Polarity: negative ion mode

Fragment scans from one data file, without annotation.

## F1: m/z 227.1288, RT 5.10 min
++++ [50-100%]: 165.1283

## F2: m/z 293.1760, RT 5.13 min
++++ [50-100%]: 293.1760

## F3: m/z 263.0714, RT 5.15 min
++++ [50-100%]: 191.0869; 263.0717

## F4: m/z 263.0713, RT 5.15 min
++++ [50-100%]: 191.0869; 263.0716

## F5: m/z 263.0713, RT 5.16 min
++++ [50-100%]: 263.0713

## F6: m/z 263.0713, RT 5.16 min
++++ [50-100%]: 191.0868; 263.0715

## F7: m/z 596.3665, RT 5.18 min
++++ [50-100%]: 596.3667

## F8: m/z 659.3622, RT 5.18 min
++++ [50-100%]: 659.3622

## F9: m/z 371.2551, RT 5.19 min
++++ [50-100%]: 371.2550

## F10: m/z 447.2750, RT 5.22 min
++++ [50-100%]: 447.2737 | ++ [4-15%]: 208.0742

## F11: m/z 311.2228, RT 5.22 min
++++ [50-100%]: 311.2228 | +++ [15-50%]: 293.2124

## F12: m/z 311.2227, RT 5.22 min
++++ [50-100%]: 311.2227

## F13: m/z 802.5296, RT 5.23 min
++++ [50-100%]: 756.5242

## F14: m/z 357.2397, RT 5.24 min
++++ [50-100%]: 357.2419 | +++ [15-50%]: 88.0404; 101.0722; 201.0884

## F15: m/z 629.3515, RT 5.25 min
++++ [50-100%]: 629.3515

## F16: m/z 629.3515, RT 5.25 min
++++ [50-100%]: 61.9881 | +++ [15-50%]: 629.3520 | ++ [4-15%]: 566.3556

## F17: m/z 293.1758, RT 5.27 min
++++ [50-100%]: 293.1758

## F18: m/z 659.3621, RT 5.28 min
++++ [50-100%]: 659.3621

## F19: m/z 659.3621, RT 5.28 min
++++ [50-100%]: 61.9881 | +++ [15-50%]: 659.3627 | ++ [4-15%]: 552.3407; 596.3672

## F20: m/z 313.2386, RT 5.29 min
++++ [50-100%]: 313.2388

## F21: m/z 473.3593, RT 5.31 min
++++ [50-100%]: 473.3594

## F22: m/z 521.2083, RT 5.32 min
++++ [50-100%]: 521.2083

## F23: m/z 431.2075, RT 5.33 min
++++ [50-100%]: 87.0087; 431.2068

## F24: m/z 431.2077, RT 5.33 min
++++ [50-100%]: 431.2072 | +++ [15-50%]: 87.0087

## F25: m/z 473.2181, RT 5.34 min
++++ [50-100%]: 427.2124

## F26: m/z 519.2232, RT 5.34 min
++++ [50-100%]: 486.3182 | +++ [15-50%]: 487.3215; 519.2234 | ++ [4-15%]: 488.3243

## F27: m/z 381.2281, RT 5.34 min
++++ [50-100%]: 337.2386

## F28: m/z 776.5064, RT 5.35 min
++++ [50-100%]: 776.5065

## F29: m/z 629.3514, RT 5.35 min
++++ [50-100%]: 61.9880 | +++ [15-50%]: 629.3525 | ++ [4-15%]: 566.3564

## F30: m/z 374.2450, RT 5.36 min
++++ [50-100%]: 374.2451

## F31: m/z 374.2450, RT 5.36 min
++++ [50-100%]: 374.2454

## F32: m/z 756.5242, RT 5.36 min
++++ [50-100%]: 756.5243

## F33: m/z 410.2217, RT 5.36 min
++++ [50-100%]: 410.2218

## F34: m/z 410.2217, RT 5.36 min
++++ [50-100%]: 410.2702

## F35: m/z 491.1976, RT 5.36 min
++++ [50-100%]: 491.1975

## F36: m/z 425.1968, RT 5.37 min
++++ [50-100%]: 425.1976 | ++ [4-15%]: 397.2021

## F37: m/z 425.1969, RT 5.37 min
++++ [50-100%]: 425.1980 | ++ [4-15%]: 397.2023

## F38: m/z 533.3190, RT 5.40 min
++++ [50-100%]: 470.3238 | +++ [15-50%]: 130.0874 | ++ [4-15%]: 61.9880

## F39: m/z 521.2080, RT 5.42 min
++++ [50-100%]: 521.2043

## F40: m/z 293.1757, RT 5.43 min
++++ [50-100%]: 293.1758

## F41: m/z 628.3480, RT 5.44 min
++++ [50-100%]: 628.3478

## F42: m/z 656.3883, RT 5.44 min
++++ [50-100%]: 610.3827

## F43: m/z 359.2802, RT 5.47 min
++++ [50-100%]: 359.2803

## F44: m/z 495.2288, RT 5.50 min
++++ [50-100%]: 495.2286

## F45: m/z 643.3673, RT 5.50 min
++++ [50-100%]: 61.9881 | + [0-4%]: 580.3731

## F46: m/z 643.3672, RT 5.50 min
++++ [50-100%]: 61.9882 | +++ [15-50%]: 643.3681 | ++ [4-15%]: 580.3726

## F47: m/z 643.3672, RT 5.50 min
++++ [50-100%]: 61.9881 | +++ [15-50%]: 643.3672 | ++ [4-15%]: 580.3721

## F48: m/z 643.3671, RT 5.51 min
++++ [50-100%]: 61.9881 | +++ [15-50%]: 643.3678 | ++ [4-15%]: 580.3719

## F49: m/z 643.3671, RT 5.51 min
++++ [50-100%]: 61.9880 | +++ [15-50%]: 643.3668 | ++ [4-15%]: 580.3728

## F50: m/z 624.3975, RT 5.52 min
++++ [50-100%]: 624.3975

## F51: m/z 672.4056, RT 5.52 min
++++ [50-100%]: 313.2384; 660.3746 | +++ [15-50%]: 661.3776; 662.3710; 670.4035; 672.4056 | ++ [4-15%]: 314.2417; 663.3744

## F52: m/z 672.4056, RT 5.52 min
++++ [50-100%]: 140.0051; 156.0000; 585.3375 | +++ [15-50%]: 152.9958; 255.2333; 613.3324 | ++ [4-15%]: 256.2366

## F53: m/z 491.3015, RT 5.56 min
++++ [50-100%]: 491.3013 | +++ [15-50%]: 491.2027

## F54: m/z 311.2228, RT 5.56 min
++++ [50-100%]: 311.2230 | +++ [15-50%]: 293.2124

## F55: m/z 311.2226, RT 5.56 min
++++ [50-100%]: 311.2226

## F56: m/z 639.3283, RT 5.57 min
++++ [50-100%]: 639.3282 | +++ [15-50%]: 638.3311

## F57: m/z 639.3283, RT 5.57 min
++++ [50-100%]: 639.3289 | +++ [15-50%]: 157.0078 | ++ [4-15%]: 123.0023; 141.0129; 210.9991 | + [0-4%]: 111.0023; 167.0090

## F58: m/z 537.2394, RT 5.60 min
++++ [50-100%]: 537.2406 | +++ [15-50%]: 116.0506

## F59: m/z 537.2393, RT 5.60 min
++++ [50-100%]: 385.2709 | +++ [15-50%]: 386.2742; 500.3340 | ++ [4-15%]: 501.3374; 537.2393 | + [0-4%]: 355.2490; 387.2768; 502.3401

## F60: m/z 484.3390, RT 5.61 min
++++ [50-100%]: 484.3391
